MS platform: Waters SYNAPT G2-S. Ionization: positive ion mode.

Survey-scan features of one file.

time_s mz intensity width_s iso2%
632 175.133 1.3e3 257 -
632 679.458 1.3e3 45 -
632 243.176 1.1e3 33 -
632 231.196 8.2e2 50 -
632 214.155 8.1e2 29 -
632 300.789 7.9e2 52 -
632 298.740 7.6e2 37 -
632 461.358 7.5e2 33 -
632 285.205 4.2e2 24 -
637 229.141 3.6e3 245 -
637 105.954 3.2e3 240 -
637 633.433 2.8e3 37 -
637 352.803 8.8e2 114 -
637 301.162 8.0e2 179 -
637 118.066 5.5e2 81 -
640 281.284 5.5e3 12 -
640 149.024 4.5e3 17 -
640 129.055 4.3e3 33 -
640 151.097 3.6e3 17 -
640 391.284 2.5e3 20 -
640 529.407 2.3e3 12 -
640 279.159 1.4e3 37 -
640 320.864 7.8e2 89 -
640 444.243 6.1e2 175 -
644 144.983 4.7e3 245 -
644 217.105 4.6e3 241 -
644 423.344 4.4e3 15 -
644 559.393 2.2e3 15 -
644 511.399 2.2e3 20 -
644 600.445 2.1e3 15 -
644 402.357 1.2e3 86 -
644 848.630 1.1e3 32 -
644 250.179 7.0e2 80 -
644 308.207 6.9e2 94 -
644 563.392 6.7e2 53 -
644 279.195 5.5e2 28 -
644 227.127 4.5e2 150 -
648 605.402 6.3e3 15 -
648 621.377 3.6e3 12 -
648 427.282 2.6e3 17 -
648 200.863 2.1e3 102 -
648 628.477 1.4e3 33 -
648 252.877 1.2e3 90 -
648 677.453 1.2e3 32 -
648 634.438 9.2e2 57 -
648 172.153 7.0e2 110 -
648 647.487 6.0e2 85 -
648 309.205 5.2e2 20 -
648 104.071 5.2e2 65 -
652 184.889 3.8e3 105 -
652 215.126 3.0e3 220 -
652 257.136 1.1e3 220 -
652 201.074 1.0e3 186 -
652 311.295 8.9e2 28 -
652 284.332 4.4e2 97 -
657 677.459 5.4e3 28 -
657 672.503 2.8e3 21 -
657 619.418 2.5e3 28 -
657 678.454 1.6e3 17 -
657 635.392 1.6e3 33 -
657 645.462 6.1e2 28 -
657 360.108 4.9e2 32 -
657 475.373 4.3e2 17 -
657 636.454 3.5e2 32 -
660 445.120 3.2e3 13 -
660 429.088 3.0e3 25 -
660 571.411 2.9e3 17 -
660 281.051 2.5e3 17 -
660 581.429 1.9e3 12 -
660 649.412 9.8e2 28 -
660 411.118 9.6e2 52 -
660 383.331 8.0e2 53 -
660 216.837 7.6e2 97 -
660 427.092 5.9e2 25 -
660 691.481 5.7e2 74 -
660 379.245 4.7e2 50 -
665 593.401 1.6e3 15 -
665 565.407 1.2e3 24 -
665 171.100 1.1e3 220 -
665 230.142 1.0e3 111 -
665 192.139 4.4e2 28 -
665 502.408 4.1e2 25 -
665 283.175 4.0e2 80 -
669 659.481 3.6e3 25 -
669 275.164 3.6e3 20 -
669 464.373 2.5e3 20 -
669 420.346 1.8e3 12 -
669 293.174 1.7e3 24 -
669 650.410 7.3e2 24 -
669 185.889 4.3e2 65 -
669 163.076 4.2e2 32 -
669 289.126 4.2e2 15 -
669 226.160 4.0e2 15 -
669 107.061 3.6e2 32 -
669 488.270 3.5e2 33 -
672 615.455 3.2e3 24 -
672 421.328 2.0e3 20 -
672 368.776 8.2e2 89 -
672 213.146 8.1e2 159 -
672 125.091 7.6e2 129 -
672 245.100 7.4e2 191 -
677 549.414 2.5e3 20 -
677 360.362 5.9e2 154 -
677 524.343 4.5e2 20 -
677 206.876 4.1e2 57 -
677 139.123 3.6e2 50 -
680 611.422 5.7e3 17 -
680 125.083 2.7e3 208 -
680 619.410 2.1e3 17 -
680 600.432 1.4e3 13 -
680 268.851 1.1e3 97 -
680 313.163 5.1e2 73 -
680 358.367 5.1e2 162 -
680 224.030 4.4e2 24 -
680 255.121 4.3e2 53 -
680 290.075 4.0e2 154 -
680 351.254 4.0e2 41 -
680 100.076 3.4e2 73 -
685 469.386 5.5e3 13 -
685 647.448 2.5e3 21 -
685 772.613 2.4e3 25 -
685 663.424 2.0e3 25 -
685 537.353 6.0e2 70 -
685 147.092 4.8e2 113 -
685 488.779 4.2e2 42 -
685 363.314 4.1e2 40 -
685 313.236 3.9e2 24 -
685 673.467 3.6e2 45 -
685 566.889 3.6e2 32 -
685 351.215 3.4e2 35 -
685 179.119 3.3e2 28 -
685 761.585 2.9e2 28 -
689 173.079 6.3e3 224 -
689 371.101 5.6e3 17 -
689 355.070 4.4e3 17 -
689 471.287 3.1e3 25 -
689 433.330 7.5e2 25 -
689 831.575 6.5e2 32 -
689 810.605 5.9e2 17 -
689 595.470 4.5e2 37 -
689 579.373 4.1e2 44 -
689 192.113 3.9e2 110 -
689 190.097 3.6e2 24 -
689 654.480 3.3e2 41 -
689 113.071 3.0e2 37 -
689 204.126 2.9e2 32 -
693 455.313 5.5e3 24 -
693 421.329 4.3e3 20 -
693 385.163 2.7e3 32 -
693 315.178 1.0e3 208 -
693 655.487 9.1e2 70 -
693 705.506 5.9e2 65 -
693 579.364 5.0e2 25 -
693 407.337 3.8e2 40 -
693 178.135 3.7e2 37 -
697 620.463 2.6e3 12 -
697 283.224 1.6e3 28 -
697 401.137 1.6e3 32 -
697 378.900 1.2e3 82 -
697 682.526 1.1e3 17 -
697 623.443 9.4e2 12 -
697 261.131 8.5e2 105 -
697 467.371 6.0e2 41 -
697 216.923 4.9e2 65 -
697 274.170 4.4e2 89 -
697 140.069 3.6e2 20 -
697 294.940 3.5e2 52 -
700 656.508 4.8e3 17 -
700 640.445 3.6e3 15 -
700 626.975 3.2e3 15 -
700 687.480 2.8e3 20 25
700 703.455 2.5e3 25 -
700 645.954 2.1e3 15 -
700 684.542 1.8e3 24 -
700 393.296 8.9e2 48 -
700 648.430 8.6e2 33 -
700 363.251 4.3e2 37 -
700 177.102 3.9e2 40 -
700 287.148 3.2e2 48 -
705 655.476 1.2e3 12 -
705 367.189 1.1e3 37 -
705 705.495 6.2e2 62 -
705 201.112 5.1e2 85 -
705 514.876 4.5e2 32 -
705 153.114 3.8e2 70 -
709 551.370 1.0e3 25 -
709 645.467 7.8e2 64 -
709 621.434 7.6e2 25 -
709 218.108 6.8e2 121 -
709 383.164 6.1e2 25 -
709 134.072 6.0e2 150 -
709 228.233 5.7e2 89 -
709 593.382 5.5e2 40 -
709 700.530 5.4e2 33 -
709 180.114 4.5e2 125 -
709 181.110 4.0e2 82 -
709 692.493 3.9e2 37 -
709 188.118 3.4e2 28 -
709 323.183 3.0e2 57 -
714 123.092 1.6e3 208 -
714 137.108 1.0e3 203 -
714 653.475 1.0e3 32 -
714 426.137 9.7e2 57 -
714 577.408 8.9e2 28 -
714 577.442 6.7e2 77 -
714 615.497 5.4e2 122 -
714 789.589 4.7e2 37 -
714 591.425 4.4e2 44 -
717 485.303 4.6e3 24 -
717 355.070 2.9e3 17 -
717 649.484 2.3e3 12 -
717 281.051 2.0e3 20 -
717 429.088 1.4e3 28 -
717 447.347 1.4e3 24 -
717 289.179 8.4e2 33 -
717 136.022 6.8e2 166 -
717 191.130 5.7e2 113 -
717 629.096 5.1e2 28 -
717 194.130 3.9e2 40 -
717 283.263 3.7e2 57 -
717 137.072 3.6e2 15 -
717 541.034 3.6e2 65 -
722 441.108 3.2e3 37 -
722 655.994 2.2e3 20 -
722 493.122 2.1e3 50 -
722 457.073 1.7e3 28 -
722 509.096 1.5e3 37 -
722 125.108 1.4e3 220 -
722 691.304 1.3e3 28 -
722 321.148 1.2e3 45 -
722 400.218 8.5e2 186 -
722 707.280 7.8e2 37 -
722 561.110 6.9e2 60 -
722 525.059 6.6e2 40 -
722 497.065 6.5e2 40 -
722 337.122 5.2e2 28 -
722 289.155 4.9e2 85 -
722 663.495 4.9e2 20 -
722 419.350 4.6e2 50 -
722 639.495 3.8e2 37 -
722 164.144 3.8e2 40 -
722 164.082 3.7e2 60 -
722 732.520 3.2e2 37 -
725 425.134 3.9e3 50 -
725 389.096 2.7e3 68 23
725 669.465 2.5e3 20 -
725 675.477 1.3e3 24 -
725 415.106 7.3e2 77 -
725 473.046 6.7e2 37 -
725 629.474 6.2e2 122 -
725 483.092 5.4e2 48 -
725 431.080 5.3e2 52 -
725 150.128 5.1e2 94 -
725 519.046 4.4e2 28 -
725 118.066 4.3e2 37 -
729 449.360 2.0e3 15 -
729 525.066 8.8e2 37 -
729 577.082 6.2e2 50 -
729 239.149 5.5e2 154 -
729 152.082 4.7e2 65 -
729 499.066 4.2e2 57 -
729 706.509 4.1e2 45 -
729 706.477 4.0e2 48 -
729 713.059 3.0e2 40 -
729 535.021 3.0e2 17 -
734 325.142 3.8e3 37 -
734 327.251 1.9e3 32 -
734 375.120 1.5e3 65 -
734 445.164 1.4e3 25 -
734 166.098 9.4e2 184 -
734 407.207 9.2e2 24 -
734 471.339 8.0e2 44 -
734 150.103 8.0e2 182 -
734 187.126 7.5e2 194 -
734 343.224 7.2e2 20 -
734 705.284 7.1e2 35 -
734 631.490 6.5e2 77 -
734 305.269 6.1e2 28 -
734 703.548 6.1e2 102 -
734 164.119 5.7e2 147 -
734 689.535 5.2e2 41 -
734 513.040 4.2e2 20 -
734 174.103 3.9e2 82 -
734 164.106 3.2e2 48 -
734 232.170 3.1e2 28 -
737 429.189 2.0e3 28 -
737 341.116 1.9e3 37 -
737 357.090 1.0e3 28 -
737 719.517 9.5e2 77 -
737 193.133 5.8e2 191 -
737 139.098 5.0e2 118 -
737 747.555 4.1e2 57 -
737 130.160 3.8e2 53 -
742 678.505 1.8e3 17 -
742 705.474 1.2e3 25 -
742 701.494 1.1e3 28 -
742 689.310 1.0e3 32 51
742 483.346 7.4e2 25 -
742 152.119 6.5e2 142 -
742 715.513 6.3e2 57 -
742 185.115 5.8e2 179 -
742 691.454 5.5e2 45 -
742 551.631 4.8e2 82 -
742 717.469 4.7e2 24 -
745 387.101 3.1e3 24 -
745 491.127 1.5e3 33 -
745 507.100 1.2e3 28 -
745 679.444 1.1e3 28 -
745 163.098 9.0e2 191 -
745 685.519 8.8e2 17 -
745 771.610 7.4e2 80 -
745 489.190 6.9e2 40 -
745 253.215 6.8e2 28 -
745 761.569 6.8e2 69 -
745 745.592 6.2e2 35 -
745 165.103 5.9e2 134 -
745 149.083 5.7e2 187 -
745 740.638 5.4e2 69 -
745 175.098 4.4e2 85 -
745 405.171 4.2e2 48 -
745 179.118 4.0e2 45 -
745 635.452 3.6e2 20 -
745 167.093 3.6e2 40 -
750 696.007 5.2e3 20 -
750 698.486 1.4e3 15 -
750 317.121 1.3e3 220 -
750 331.209 9.6e2 102 -
750 423.139 9.4e2 32 -
750 704.496 8.9e2 15 -
750 787.583 7.0e2 73 -
750 430.390 6.0e2 77 -
750 439.112 5.5e2 24 -
750 692.503 5.1e2 33 -
750 311.169 4.4e2 57 -
750 596.320 3.9e2 24 -
754 657.503 6.0e2 69 -
754 441.295 6.0e2 33 -
754 216.128 6.0e2 65 -
754 135.092 4.6e2 110 -
754 153.103 4.4e2 93 -
754 163.076 3.6e2 52 -
754 251.125 3.5e2 37 -
754 140.069 3.5e2 37 -
757 122.097 1.5e3 224 -
757 158.097 1.4e3 225 -
757 371.277 1.4e3 33 -
757 144.081 6.6e2 162 -
757 473.215 6.6e2 28 -
757 387.250 4.9e2 37 -
757 138.092 4.8e2 37 -
757 368.777 4.4e2 60 -
757 772.604 4.2e2 32 -
757 705.532 4.2e2 28 -
757 436.858 3.3e2 17 -
762 371.102 3.3e3 17 -
762 355.070 2.6e3 17 -
762 138.103 1.1e3 191 -
762 281.051 1.1e3 20 -
762 349.295 8.6e2 37 -
762 655.468 6.0e2 32 -
762 375.214 5.3e2 174 -
762 149.108 4.9e2 117 -
762 154.098 4.6e2 57 -
762 134.097 3.3e2 28 -
765 707.528 1.2e3 17 -
765 732.525 6.7e2 40 -
765 737.477 5.3e2 25 -
765 665.419 5.3e2 37 -
765 671.463 4.7e2 25 -
765 151.087 4.4e2 93 -
765 126.078 3.7e2 33 -
770 273.167 2.4e3 245 -
770 725.025 2.2e3 28 -
770 179.064 1.5e3 237 -
770 621.404 7.5e2 48 -
770 136.088 6.4e2 175 -
770 714.041 4.8e2 17 -
770 651.079 4.3e2 40 -
770 691.510 4.1e2 69 -
770 638.057 3.6e2 20 -
774 722.550 5.5e3 20 -
774 230.248 1.4e3 220 -
774 621.389 8.9e2 28 -
774 109.077 8.9e2 186 -
774 606.718 8.7e2 33 -
774 243.121 7.9e2 179 -
774 609.437 7.1e2 29 -
774 705.507 6.1e2 85 -
774 151.124 6.1e2 82 -
774 533.216 6.0e2 35 -
774 485.302 5.9e2 32 -
774 727.503 5.7e2 25 -
774 612.042 5.6e2 25 -
774 182.191 5.6e2 97 -
774 130.066 5.4e2 166 -
774 617.513 5.2e2 73 -
774 488.269 4.6e2 37 -
774 186.186 4.2e2 37 -
774 329.193 4.1e2 32 -
774 431.276 4.0e2 28 -
